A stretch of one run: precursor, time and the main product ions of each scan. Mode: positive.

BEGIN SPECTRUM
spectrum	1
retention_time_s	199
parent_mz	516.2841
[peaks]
(89.0609,14)
(127.0367,5)
(133.0818,7)
(137.0976,7)
(151.1128,5)
(156.9862,4)
(165.0533,7)
(168.1030,6)
(175.1485,5)
(177.1127,5)
(179.0035,5)
(188.1068,3)
(191.1450,4)
(193.1587,9)
(194.1643,5)
(206.0963,3)
(210.1211,4)
(211.1689,73)
(212.1730,7)
(223.2451,4)
(233.0782,14)
(243.0872,4)
(247.1250,4)
(262.0889,4)
(303.1499,5)
(307.1223,6)
(345.1533,5)
(363.0146,4)
(401.1695,5)
(408.1552,4)
(499.2263,5)
(505.8004,5)
(513.2759,5)
(513.7719,11)
(514.2891,6)
(516.2840,100)
END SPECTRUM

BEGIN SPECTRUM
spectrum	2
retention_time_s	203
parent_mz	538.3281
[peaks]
(80.0531,27)
(89.0599,58)
(102.0684,20)
(117.0932,10)
(133.0842,100)
(146.0949,14)
(151.0374,15)
(155.0999,29)
(164.0890,11)
(175.0983,25)
(177.1118,55)
(180.1063,14)
(190.1138,13)
(199.1292,51)
(221.1393,34)
(233.0735,22)
(241.0960,11)
(243.1183,13)
(243.1548,13)
(251.0864,10)
(254.1503,12)
(264.1127,13)
(265.1566,12)
(275.0553,20)
(277.0981,29)
(279.0615,11)
(325.1215,42)
(337.1060,80)
(338.1146,18)
(346.8198,11)
(443.1953,12)
(473.2654,17)
(474.5775,11)
(535.2783,18)
(535.3211,15)
(535.3478,16)
END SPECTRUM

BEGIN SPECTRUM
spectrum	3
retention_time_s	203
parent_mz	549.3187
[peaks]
(89.0605,13)
(105.0338,3)
(133.0847,17)
(166.0882,7)
(177.1126,8)
(181.0516,2)
(188.1031,6)
(199.1223,3)
(210.1174,7)
(221.1390,3)
(233.0773,15)
(243.1478,2)
(277.0991,3)
(337.0587,4)
(337.1048,100)
(338.1071,15)
(339.1073,5)
(451.1580,3)
(549.3166,2)
END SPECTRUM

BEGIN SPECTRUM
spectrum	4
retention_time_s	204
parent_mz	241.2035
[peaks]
(81.0717,4)
(91.0517,4)
(95.0831,6)
(97.1000,4)
(105.0316,3)
(119.0800,6)
(123.1166,9)
(126.0996,3)
(133.1053,4)
(134.0993,5)
(139.1109,4)
(144.0570,4)
(148.9776,3)
(150.9819,8)
(155.1093,3)
(156.9988,4)
(163.1075,3)
(174.0763,4)
(176.9541,4)
(179.0846,4)
(181.0521,3)
(181.1289,5)
(183.0992,5)
(183.1375,4)
(201.0569,6)
(203.0348,5)
(209.0703,8)
(222.1557,3)
(223.1272,6)
(224.1297,3)
(241.2044,100)
END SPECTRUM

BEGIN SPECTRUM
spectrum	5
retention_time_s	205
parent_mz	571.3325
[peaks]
(87.0451,26)
(89.0608,80)
(126.0944,11)
(133.0401,11)
(133.0852,100)
(137.0547,10)
(144.0773,44)
(146.0960,16)
(166.0885,25)
(177.1138,75)
(178.1148,13)
(188.0769,15)
(188.1009,31)
(195.0992,14)
(208.1268,11)
(210.1157,57)
(221.1382,36)
(233.0792,20)
(254.1384,23)
(265.1618,23)
(313.0808,12)
(327.1391,13)
(333.1539,12)
(334.7350,13)
(337.0999,29)
(354.0433,10)
(365.1360,100)
(425.1266,12)
(425.2321,13)
(461.0966,11)
(471.7016,13)
(489.3692,10)
(560.3456,23)
(568.3273,15)
(569.2692,14)
(569.3109,27)
END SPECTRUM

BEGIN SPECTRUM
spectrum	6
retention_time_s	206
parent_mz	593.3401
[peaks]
(89.0586,24)
(90.0642,7)
(102.0672,4)
(124.0783,6)
(131.0687,5)
(133.0850,40)
(134.0876,4)
(144.0745,7)
(166.0888,10)
(175.0952,4)
(177.1087,13)
(188.1012,9)
(210.1215,9)
(221.1365,11)
(227.1561,4)
(232.1301,11)
(254.1403,7)
(265.1690,6)
(276.1590,9)
(277.1611,4)
(285.1643,8)
(337.1071,8)
(343.1629,4)
(344.1782,5)
(345.1797,33)
(346.1848,8)
(365.1350,14)
(366.1367,4)
(468.2492,27)
(469.2525,7)
(470.2621,11)
(471.2681,4)
(590.3370,4)
(590.8633,5)
(591.3564,6)
(593.3333,100)
END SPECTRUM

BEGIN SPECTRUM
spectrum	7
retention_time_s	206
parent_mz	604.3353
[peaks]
(89.0592,7)
(90.9803,3)
(133.0874,9)
(144.0773,5)
(166.0886,8)
(171.0080,3)
(177.1103,7)
(178.1193,3)
(181.0567,4)
(185.0440,3)
(188.1039,4)
(210.0925,3)
(237.7665,3)
(254.1449,3)
(265.1610,3)
(267.0443,3)
(289.1044,5)
(289.1446,3)
(298.0904,3)
(320.1775,4)
(337.0575,4)
(338.1062,3)
(359.0976,2)
(365.1359,5)
(372.1179,2)
(484.0996,3)
(493.6785,4)
(540.3873,3)
(593.3519,5)
(593.8517,7)
(601.3341,6)
(601.8605,20)
(602.2710,4)
(602.3613,9)
(602.4888,3)
(604.3364,100)
END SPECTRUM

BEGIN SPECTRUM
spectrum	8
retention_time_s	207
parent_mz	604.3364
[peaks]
(95.0793,6)
(117.0600,6)
(163.0298,7)
(177.1139,8)
(188.1025,9)
(199.1226,10)
(207.0610,6)
(276.1576,13)
(289.1115,7)
(293.1450,6)
(294.1423,6)
(298.6862,9)
(317.1220,6)
(327.0941,6)
(337.1000,14)
(365.1321,15)
(365.1870,9)
(366.1371,6)
(388.2315,8)
(393.1980,8)
(409.1850,7)
(411.1143,6)
(479.2006,7)
(483.0355,6)
(525.1958,6)
(531.8220,6)
(562.1915,6)
(572.6064,8)
(585.9966,6)
(593.3539,7)
(593.8471,6)
(601.2701,7)
(601.3263,23)
(601.8566,26)
(602.3387,15)
(604.3386,100)
END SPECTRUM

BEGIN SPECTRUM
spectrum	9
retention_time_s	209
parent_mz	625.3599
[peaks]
(89.0577,12)
(133.0853,11)
(166.0842,7)
(180.1068,11)
(254.1393,6)
(261.1584,7)
(270.1337,9)
(271.1436,12)
(285.1585,15)
(290.9221,7)
(301.1581,16)
(302.1595,6)
(318.2039,6)
(329.1442,8)
(337.1064,7)
(343.1635,16)
(344.1733,50)
(345.1761,10)
(349.1333,7)
(365.1405,9)
(415.1805,7)
(451.0760,6)
(468.2496,96)
(469.2528,24)
(470.2554,9)
(593.3328,58)
(594.3362,38)
(595.3437,7)
(615.3593,14)
(615.8537,8)
(622.0219,19)
(623.0159,6)
(623.1923,7)
(623.2646,7)
(623.3374,24)
(625.3647,100)
END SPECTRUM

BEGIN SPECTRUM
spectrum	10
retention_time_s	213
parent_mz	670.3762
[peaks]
(109.0701,33)
(133.0848,49)
(149.0578,57)
(160.0610,33)
(173.1350,30)
(177.1136,64)
(185.0420,39)
(207.0586,46)
(208.1009,34)
(221.1310,79)
(222.0748,34)
(243.1528,31)
(251.0649,34)
(283.0097,31)
(311.0920,40)
(337.1051,43)
(338.1094,34)
(347.1319,35)
(350.1810,46)
(353.0722,40)
(355.2280,31)
(375.2375,38)
(400.0610,37)
(411.1723,36)
(450.0091,39)
(527.2276,36)
(545.9625,39)
(559.5312,39)
(585.2882,34)
(651.6375,38)
(659.8376,33)
(667.3564,47)
(667.8979,58)
(668.0708,34)
(668.3486,31)
(668.4053,100)
END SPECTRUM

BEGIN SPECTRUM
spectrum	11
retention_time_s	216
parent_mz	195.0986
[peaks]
(92.9657,4)
(105.0358,6)
(115.9869,6)
(128.1092,6)
(135.0417,4)
(137.0573,5)
(151.0926,5)
(154.0572,4)
(154.9990,3)
(155.1081,3)
(157.0982,3)
(172.9874,5)
(177.0931,4)
(179.0828,6)
(184.0741,4)
(191.0092,3)
(193.0789,5)
(195.0986,100)
END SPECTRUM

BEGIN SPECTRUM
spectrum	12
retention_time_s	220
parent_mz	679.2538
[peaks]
(83.0479,3)
(120.0820,2)
(129.0525,2)
(141.0900,2)
(149.0628,3)
(149.0915,4)
(152.0983,3)
(165.0980,2)
(206.0458,2)
(208.0778,3)
(237.0034,3)
(269.1133,4)
(295.1411,2)
(301.1535,2)
(308.1906,3)
(335.1815,7)
(337.1052,48)
(338.1095,7)
(338.1788,3)
(339.1131,2)
(354.1532,3)
(363.1834,4)
(365.0894,8)
(365.1351,100)
(365.1934,2)
(366.1411,24)
(367.1482,4)
(367.2080,2)
(390.1068,3)
(471.6769,3)
(500.0714,2)
(514.1609,2)
(528.4926,2)
(530.6932,3)
(633.5529,2)
(679.2486,7)
END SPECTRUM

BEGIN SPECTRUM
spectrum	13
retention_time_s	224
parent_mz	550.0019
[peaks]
(99.1016,2)
(105.0556,2)
(127.0740,2)
(133.0846,3)
(153.1004,2)
(163.0760,3)
(177.1118,4)
(181.0462,5)
(193.1537,3)
(203.1338,2)
(209.1269,2)
(211.1678,3)
(233.0769,12)
(238.1495,3)
(247.1211,3)
(249.0665,2)
(291.0783,2)
(297.3363,2)
(298.1615,3)
(301.1734,2)
(333.1216,2)
(337.0457,3)
(337.1026,100)
(338.1091,28)
(372.1692,3)
(419.0830,3)
(460.0021,3)
(472.0857,2)
(490.1104,2)
(495.2480,3)
(501.6787,3)
(511.2430,3)
(525.9932,2)
(527.0717,2)
(547.2263,3)
(548.3406,3)
END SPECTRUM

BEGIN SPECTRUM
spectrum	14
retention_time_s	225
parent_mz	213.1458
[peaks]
(83.0829,5)
(85.0262,5)
(105.0318,8)
(106.0332,11)
(113.9612,5)
(134.1077,4)
(136.1195,4)
(139.0463,5)
(145.0703,3)
(147.0779,5)
(149.0584,11)
(150.0349,5)
(150.0599,37)
(153.0403,6)
(171.0761,7)
(175.1469,5)
(190.9624,4)
(200.0909,5)
(213.1461,100)
END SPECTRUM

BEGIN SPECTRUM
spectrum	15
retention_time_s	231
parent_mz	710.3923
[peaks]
(119.0455,13)
(123.0460,13)
(175.1100,12)
(193.1011,11)
(205.1176,11)
(237.0870,12)
(263.1720,10)
(273.1737,13)
(293.1265,16)
(308.0990,11)
(339.1766,12)
(365.0957,12)
(365.1333,85)
(366.1429,21)
(370.2722,12)
(396.1833,14)
(397.2151,11)
(397.2380,12)
(417.7388,15)
(454.0839,13)
(459.2115,11)
(460.2232,35)
(461.2220,11)
(471.2088,11)
(473.2190,13)
(473.2466,11)
(496.2910,10)
(549.2314,13)
(564.6533,12)
(572.7263,11)
(585.3078,24)
(612.0181,10)
(691.3932,14)
(704.7909,12)
(708.3890,18)
(710.3854,100)
END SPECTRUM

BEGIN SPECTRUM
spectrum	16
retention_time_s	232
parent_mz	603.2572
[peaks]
(261.1075,27)
(324.2008,2)
(365.1360,100)
(365.1981,3)
(366.1024,3)
(366.1451,22)
(451.6715,2)
(601.1808,2)
END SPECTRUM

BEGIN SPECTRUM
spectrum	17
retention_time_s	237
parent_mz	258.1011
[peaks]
(105.0327,38)
(106.0372,7)
(117.0019,3)
(125.0529,5)
(153.0425,2)
(154.0777,3)
(160.9678,4)
(160.9897,14)
(163.0067,3)
(163.0750,23)
(164.0780,14)
(173.0504,3)
(174.0441,2)
(177.0669,5)
(179.0001,30)
(180.0057,3)
(185.0466,2)
(186.0565,2)
(191.0583,7)
(197.0133,54)
(197.0848,19)
(198.0118,6)
(198.0869,2)
(202.0863,2)
(206.0883,15)
(209.0689,4)
(215.0219,60)
(216.0268,11)
(218.0728,5)
(219.0104,3)
(219.0370,2)
(233.0333,4)
(234.0965,2)
(240.1279,4)
(258.1011,100)
END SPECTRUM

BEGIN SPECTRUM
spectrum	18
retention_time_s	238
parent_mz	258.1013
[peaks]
(105.0333,26)
(106.0379,3)
(117.0903,5)
(145.0716,7)
(151.0261,1)
(154.0725,1)
(157.0499,3)
(160.9926,9)
(161.9949,1)
(163.0755,21)
(164.0771,10)
(165.0872,2)
(173.0494,2)
(175.0072,1)
(179.0004,26)
(180.0033,3)
(191.0605,3)
(196.9747,2)
(197.0120,28)
(197.0826,20)
(197.2445,1)
(206.0889,19)
(207.0491,4)
(209.0684,8)
(215.0218,53)
(216.0265,3)
(217.0294,2)
(218.0741,2)
(219.0170,1)
(233.0336,3)
(237.0400,1)
(239.1285,3)
(240.1248,4)
(249.1029,1)
(255.0551,4)
(258.1007,100)
END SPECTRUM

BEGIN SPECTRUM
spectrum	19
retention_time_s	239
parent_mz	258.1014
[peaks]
(105.0334,27)
(106.0354,5)
(117.0902,8)
(118.0933,4)
(125.0574,2)
(133.0152,2)
(145.0699,8)
(149.0151,2)
(160.9922,3)
(163.0755,16)
(164.0782,24)
(165.0770,2)
(166.0557,4)
(173.0466,2)
(177.0689,4)
(179.0014,21)
(180.0025,2)
(185.0619,2)
(191.0588,6)
(197.0131,26)
(197.0830,25)
(198.0109,2)
(206.0899,12)
(207.0559,2)
(209.0684,6)
(211.0244,2)
(215.0222,53)
(216.0266,5)
(217.0232,2)
(233.0339,4)
(239.1238,2)
(240.1081,2)
(240.1293,3)
(241.1309,2)
(255.0529,4)
(258.1013,100)
END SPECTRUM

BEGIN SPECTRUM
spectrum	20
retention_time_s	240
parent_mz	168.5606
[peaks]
(85.0306,4)
(95.0857,3)
(96.0752,4)
(105.0336,100)
(105.1118,5)
(106.0366,6)
(112.9977,3)
(123.0823,3)
(129.0212,3)
(130.0126,4)
(132.0027,3)
(132.0886,3)
(133.0173,3)
(133.1013,3)
(139.0351,4)
(149.0144,5)
(154.0246,3)
(156.0645,4)
(157.0515,28)
(166.0564,29)
(167.0290,3)
END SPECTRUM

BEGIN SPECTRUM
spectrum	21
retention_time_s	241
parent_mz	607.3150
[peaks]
(89.0592,7)
(91.0770,4)
(146.0926,5)
(167.0416,4)
(168.1065,7)
(211.0685,5)
(229.0727,9)
(231.0944,7)
(243.1766,4)
(247.0854,12)
(251.0998,12)
(261.1113,29)
(262.1119,8)
(269.1047,10)
(270.1135,10)
(276.1528,5)
(287.1174,16)
(295.2404,10)
(301.1140,5)
(313.6712,5)
(333.1711,14)
(351.1819,38)
(351.2228,5)
(353.2253,6)
(365.1364,21)
(366.1370,59)
(367.1369,12)
(367.1813,7)
(369.1992,45)
(370.1977,11)
(387.1516,9)
(387.2076,100)
(388.2107,9)
(507.2173,8)
(583.6323,5)
(607.3172,88)
END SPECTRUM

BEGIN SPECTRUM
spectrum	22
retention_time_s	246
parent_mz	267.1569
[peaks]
(119.0761,2)
(160.9924,3)
(181.0962,3)
(197.0021,2)
(197.0742,2)
(206.0810,3)
(206.1633,2)
(207.0451,3)
(207.1203,2)
(208.1432,3)
(209.0389,2)
(209.1188,2)
(213.0841,2)
(217.0699,2)
(219.0760,2)
(233.0273,2)
(236.0638,3)
(249.1696,2)
(253.0086,2)
(264.1874,3)
(267.1576,100)
END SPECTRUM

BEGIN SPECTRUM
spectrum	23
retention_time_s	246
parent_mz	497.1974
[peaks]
(117.0705,3)
(133.1020,5)
(175.1046,3)
(221.1426,2)
(235.1447,3)
(259.0925,23)
(260.0948,4)
(261.1096,100)
(261.7774,2)
(262.1125,7)
(263.1174,3)
(275.2017,3)
(291.1250,2)
(317.1376,3)
(335.0598,2)
(377.1565,8)
(378.1606,6)
(422.2096,3)
(437.1794,8)
(440.4494,3)
(490.2851,2)
(495.2250,3)
(495.3192,2)
(497.1986,65)
END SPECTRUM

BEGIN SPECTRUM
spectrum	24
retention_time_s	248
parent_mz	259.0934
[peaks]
(258.1035,1)
(259.0337,1)
(259.0938,100)
END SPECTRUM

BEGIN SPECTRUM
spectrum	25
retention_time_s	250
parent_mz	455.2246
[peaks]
(84.0823,6)
(97.0989,6)
(99.0419,5)
(131.0854,5)
(139.0102,4)
(139.1151,5)
(149.0361,5)
(149.0638,5)
(152.1158,5)
(183.0899,5)
(189.1147,4)
(190.0964,6)
(195.1000,4)
(199.0657,5)
(201.0380,5)
(202.1656,5)
(207.0579,7)
(211.0695,7)
(221.1562,5)
(235.0421,6)
(236.1638,5)
(246.1424,5)
(264.1530,4)
(265.1073,5)
(267.1239,15)
(299.8683,4)
(322.0681,5)
(334.1033,11)
(337.1254,6)
(374.1469,8)
(378.1713,5)
(425.9353,5)
(447.0379,7)
(453.2518,13)
(453.3564,6)
(455.2255,100)
END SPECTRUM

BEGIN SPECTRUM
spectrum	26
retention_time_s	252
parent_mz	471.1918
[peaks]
(81.0713,6)
(82.0709,5)
(127.0762,5)
(135.1214,12)
(139.1090,7)
(149.0615,9)
(189.1092,8)
(209.0500,18)
(213.1088,14)
(221.0852,5)
(227.0579,20)
(233.0775,24)
(241.0892,6)
(245.0714,42)
(259.0931,8)
(261.1110,57)
(262.1043,13)
(263.0819,53)
(263.1155,8)
(281.1318,7)
(285.0943,6)
(300.1376,5)
(301.0987,42)
(318.0991,5)
(319.1062,9)
(391.7012,6)
(417.3384,6)
(437.2390,5)
(450.0811,6)
(450.1474,5)
(455.3469,8)
(457.2650,5)
(468.2357,7)
(469.1795,6)
(469.2334,8)
(471.1919,100)
END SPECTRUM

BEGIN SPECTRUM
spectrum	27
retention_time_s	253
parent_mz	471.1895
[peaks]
(98.0995,8)
(139.1107,6)
(166.0727,8)
(183.0364,6)
(188.9252,6)
(199.1236,7)
(201.1216,6)
(209.0543,8)
(227.0613,34)
(228.1265,6)
(233.0777,35)
(245.0691,15)
(245.1371,10)
(246.0699,13)
(247.0363,6)
(247.0666,6)
(258.0924,7)
(259.0926,35)
(261.1113,86)
(262.1145,26)
(263.0834,18)
(264.0831,7)
(265.1458,7)
(301.0931,34)
(301.1240,11)
(318.1440,8)
(320.1061,9)
(323.1618,6)
(337.1018,10)
(365.1598,8)
(369.1848,8)
(371.1912,13)
(382.1009,7)
(382.6591,8)
(469.2434,14)
(471.1904,100)
END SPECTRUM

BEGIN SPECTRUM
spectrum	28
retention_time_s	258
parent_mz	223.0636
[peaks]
(105.0434,7)
(110.9711,9)
(137.0068,6)
(137.0590,9)
(147.1174,11)
(150.0771,6)
(152.0612,9)
(153.0054,8)
(153.0455,9)
(160.0569,8)
(160.9870,7)
(178.9857,8)
(183.9984,9)
(185.0930,9)
(189.1133,11)
(191.0548,7)
(191.9966,6)
(200.0866,15)
(202.1021,24)
(206.0878,9)
(207.0306,27)
(208.9754,7)
(209.0112,25)
(210.0137,7)
(210.1056,12)
(211.0765,12)
(213.0758,7)
(217.0832,12)
(219.0563,7)
(219.1021,10)
(219.9957,9)
(223.0627,100)
END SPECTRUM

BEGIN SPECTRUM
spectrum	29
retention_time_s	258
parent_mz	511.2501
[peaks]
(121.0648,5)
(137.0596,6)
(137.1014,8)
(164.0720,6)
(168.1149,5)
(182.1240,6)
(184.7815,8)
(191.1092,6)
(191.1845,5)
(215.0252,5)
(233.0701,5)
(254.1456,6)
(261.1069,10)
(262.1103,5)
(267.0884,6)
(273.1443,5)
(275.1078,5)
(276.0087,5)
(285.0308,5)
(285.0996,7)
(301.0981,6)
(304.1597,5)
(311.1446,6)
(323.1660,6)
(334.0892,5)
(413.1503,6)
(425.6741,7)
(446.2578,5)
(447.2324,5)
(463.1026,5)
(470.7471,6)
(491.2549,5)
(508.2964,7)
(509.2538,13)
(509.3062,8)
(511.2496,100)
END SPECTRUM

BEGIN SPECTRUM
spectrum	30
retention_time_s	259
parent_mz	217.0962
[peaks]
(80.9492,5)
(96.0879,5)
(105.0334,31)
(127.1119,5)
(135.9271,3)
(137.0972,4)
(151.0714,5)
(158.0866,6)
(160.9898,4)
(176.1051,6)
(178.9796,3)
(179.0025,4)
(183.1032,4)
(184.0768,5)
(193.0959,6)
(194.0878,5)
(195.0522,20)
(196.0974,5)
(197.0158,3)
(205.1180,3)
(213.0194,3)
(214.9702,5)
(215.0265,15)
(217.0984,100)
END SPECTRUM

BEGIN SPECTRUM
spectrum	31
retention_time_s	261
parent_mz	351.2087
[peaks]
(81.0734,9)
(107.0832,8)
(120.0798,8)
(123.0409,7)
(128.1147,8)
(156.9984,7)
(158.0207,5)
(165.0647,6)
(174.8780,11)
(177.0576,5)
(179.0581,7)
(199.1066,8)
(210.1020,5)
(225.1447,7)
(229.1042,8)
(234.1522,12)
(266.0974,7)
(283.0021,8)
(304.0312,9)
(327.0181,6)
(332.1821,6)
(333.3000,11)
(334.2095,8)
(335.1607,8)
(335.1839,6)
(349.1589,7)
(349.1972,45)
(351.2130,100)
END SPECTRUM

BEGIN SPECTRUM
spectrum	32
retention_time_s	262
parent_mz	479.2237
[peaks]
(105.0320,7)
(109.0923,8)
(121.0654,7)
(139.0141,9)
(155.1061,10)
(156.1373,9)
(163.0712,7)
(163.1069,9)
(175.8009,9)
(176.9927,7)
(177.1566,7)
(204.1500,7)
(219.0614,9)
(227.0931,9)
(227.1306,7)
(235.1077,8)
(243.1262,7)
(245.2258,7)
(263.0822,9)
(286.2050,10)
(296.1115,9)
(324.8526,8)
(341.0038,9)
(347.2657,9)
(365.1469,10)
(365.2416,7)
(366.0663,8)
(387.2027,12)
(390.6537,7)
(401.1696,7)
(427.2430,9)
(456.0186,8)
(474.9021,7)
(477.2352,10)
(477.2802,18)
(479.2272,100)
END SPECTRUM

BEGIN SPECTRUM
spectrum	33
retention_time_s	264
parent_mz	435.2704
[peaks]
(105.0353,4)
(133.1047,5)
(149.0873,4)
(155.0526,6)
(163.0728,8)
(164.0800,4)
(175.1119,5)
(178.0526,5)
(178.9994,4)
(184.0461,4)
(217.0760,8)
(235.0962,10)
(240.1029,5)
(249.1443,7)
(264.1310,9)
(270.1797,4)
(280.2153,5)
(283.1753,5)
(291.1124,5)
(309.0372,4)
(309.1755,5)
(311.1170,5)
(312.2020,5)
(333.1300,4)
(333.2069,5)
(334.1175,4)
(350.7136,7)
(389.1928,4)
(395.3159,4)
(399.0580,4)
(401.2392,5)
(412.4333,4)
(421.0054,5)
(433.2229,21)
(433.2630,14)
(435.2729,100)
END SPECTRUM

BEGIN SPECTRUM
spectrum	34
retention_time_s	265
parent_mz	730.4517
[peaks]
(95.0845,9)
(101.0713,9)
(125.0645,9)
(141.0865,8)
(149.0653,9)
(162.0957,11)
(189.0876,8)
(195.0388,8)
(201.1303,8)
(251.1417,10)
(283.1443,9)
(297.1806,14)
(302.1595,9)
(305.2040,9)
(335.2287,10)
(376.0597,11)
(376.4328,8)
(377.2448,8)
(386.2700,9)
(413.1317,8)
(419.2398,9)
(426.2349,8)
(437.0901,10)
(457.0450,9)
(480.2902,10)
(482.5692,10)
(509.3846,8)
(549.6315,9)
(556.3084,8)
(573.1133,8)
(603.2476,9)
(605.3614,10)
(606.3666,19)
(613.0978,8)
(622.7254,8)
(730.4545,100)
END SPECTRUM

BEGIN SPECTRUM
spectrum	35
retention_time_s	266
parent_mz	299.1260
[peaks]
(81.0710,6)
(95.0848,7)
(109.1002,9)
(123.1157,6)
(125.0972,6)
(150.0939,5)
(155.1423,7)
(160.1265,6)
(160.9785,6)
(163.0329,5)
(163.0762,14)
(164.1088,6)
(170.1127,7)
(171.0256,5)
(173.1378,9)
(179.0395,5)
(179.1500,6)
(181.1194,6)
(191.0104,7)
(195.1342,7)
(201.1694,6)
(202.1126,8)
(217.0790,7)
(247.0992,6)
(261.2171,6)
(273.7264,6)
(275.1167,6)
(276.0566,7)
(278.0293,6)
(279.2316,7)
(283.0437,6)
(283.2335,6)
(287.1383,8)
(290.1297,6)
(290.1596,7)
(299.1278,100)
END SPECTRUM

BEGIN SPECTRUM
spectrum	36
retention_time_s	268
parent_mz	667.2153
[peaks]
(337.1044,49)
(338.1075,8)
(353.0373,2)
(353.1000,100)
(354.1019,17)
(355.1015,5)
END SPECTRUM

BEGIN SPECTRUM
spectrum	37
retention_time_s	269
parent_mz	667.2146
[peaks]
(337.1046,47)
(337.1970,2)
(338.1065,9)
(339.1082,2)
(353.0991,100)
(354.1021,20)
END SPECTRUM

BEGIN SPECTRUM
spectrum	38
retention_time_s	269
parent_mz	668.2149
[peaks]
(114.0562,2)
(131.0809,2)
(189.1171,2)
(277.1653,2)
(329.0792,2)
(336.8989,2)
(337.1042,55)
(337.1668,2)
(338.1041,11)
(339.1044,2)
(351.2101,3)
(352.1096,2)
(352.9661,3)
(353.0988,100)
(354.1046,22)
(355.1074,2)
(365.1338,4)
(413.8322,2)
(419.1396,2)
(437.0117,2)
(447.9189,2)
(455.1956,2)
(486.7186,2)
(521.6592,3)
(526.7044,2)
(526.9403,2)
(560.0280,2)
(665.4113,3)
END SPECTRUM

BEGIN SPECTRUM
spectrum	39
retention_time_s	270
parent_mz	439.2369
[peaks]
(122.0699,36)
(133.0897,28)
(143.1044,32)
(150.0650,28)
(163.0738,44)
(171.0314,32)
(173.0933,37)
(184.0403,47)
(185.1380,35)
(193.0683,53)
(204.1770,31)
(211.0826,48)
(215.0190,47)
(219.0696,30)
(226.0661,28)
(229.0003,28)
(241.0206,28)
(242.1173,57)
(257.0453,32)
(258.1840,28)
(259.0732,49)
(268.2053,27)
(295.0770,35)
(305.0881,31)
(305.1726,30)
(334.0279,49)
(335.2145,44)
(388.0988,31)
(389.9290,36)
(393.1452,37)
(410.7238,39)
(411.1829,28)
(437.1739,98)
(437.2201,100)
(437.2521,57)
(437.2737,65)
END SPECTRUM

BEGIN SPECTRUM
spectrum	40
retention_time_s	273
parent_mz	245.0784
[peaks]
(97.9886,5)
(105.0322,6)
(111.0827,6)
(135.0437,6)
(159.0776,8)
(176.1102,6)
(178.0247,8)
(181.0213,6)
(187.1231,13)
(187.1488,10)
(198.2236,8)
(200.0492,9)
(203.0580,6)
(213.0400,6)
(229.1385,6)
(234.1217,7)
(241.0380,9)
(245.0750,100)
END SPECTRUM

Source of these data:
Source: Homo sapiens
MS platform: maXis
Sample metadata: material: feces
Title: Danone fermentation study
